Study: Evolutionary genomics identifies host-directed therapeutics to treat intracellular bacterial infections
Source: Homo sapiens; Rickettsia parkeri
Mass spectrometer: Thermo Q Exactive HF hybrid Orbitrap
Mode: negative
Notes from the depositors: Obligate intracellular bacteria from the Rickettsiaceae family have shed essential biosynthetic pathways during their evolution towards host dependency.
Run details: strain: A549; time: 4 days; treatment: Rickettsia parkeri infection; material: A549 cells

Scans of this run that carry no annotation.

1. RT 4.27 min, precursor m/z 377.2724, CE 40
301.7974:100 216.3022:46 117.8869:46 58.7021:42 76.7975:40 103.4082:40

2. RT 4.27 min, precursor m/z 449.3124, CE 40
301.8093:100 301.7673:45 374.0980:24 333.7973:22 148.0034:20 84.1028:19

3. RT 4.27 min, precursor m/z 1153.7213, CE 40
1153.7197:100 290.0870:39 301.7747:30 87.0071:17 301.8157:17 716.2523:14 86.0197:13 281.7112:13 112.0399:12 108.0450:12

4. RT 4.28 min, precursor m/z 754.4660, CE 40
78.9576:100 754.4688:77 152.9949:64 59.0124:59 255.2340:56 391.2263:21 301.7818:18 518.2451:17 253.2164:16 79.0848:15 112.9844:15 270.0239:14 121.8466:13 327.7274:13

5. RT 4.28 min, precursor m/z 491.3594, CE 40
301.8026:100 370.3343:30 331.2642:28 409.4149:27 97.0547:26 422.2599:25 89.9885:23

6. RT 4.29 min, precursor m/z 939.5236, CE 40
857.5182:100 301.8103:42 78.9580:41 301.7686:27 152.9954:17 183.9602:14 134.8816:13 328.0421:13 223.0680:13 546.6642:12

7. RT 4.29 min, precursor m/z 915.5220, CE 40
833.5208:100 78.9577:52 253.2164:35 281.2480:31 301.7814:22 580.9200:19 471.6915:18 543.3369:17 652.6588:17 224.1154:15

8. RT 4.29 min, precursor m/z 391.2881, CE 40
59.0125:100 301.7859:4

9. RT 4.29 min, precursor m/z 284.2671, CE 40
284.2672:100 158.4244:4 136.3510:3 67.5252:3 59.5158:3 101.3247:3 65.3862:3 79.0816:3 59.9972:3 110.3672:3 147.7212:3

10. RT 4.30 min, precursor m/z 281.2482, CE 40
281.2483:100 281.1739:1

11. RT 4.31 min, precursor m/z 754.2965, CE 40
68.9944:100 112.9843:57 78.9581:49 118.9915:45 152.9952:32 255.2322:19 162.9815:17 59.0128:14 622.2986:13 718.9492:13 515.4078:12 82.8729:10 91.8855:10

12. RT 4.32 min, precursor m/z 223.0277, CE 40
223.0277:100 74.9897:14 149.0088:8 206.9957:6 52.8959:4 122.9348:4
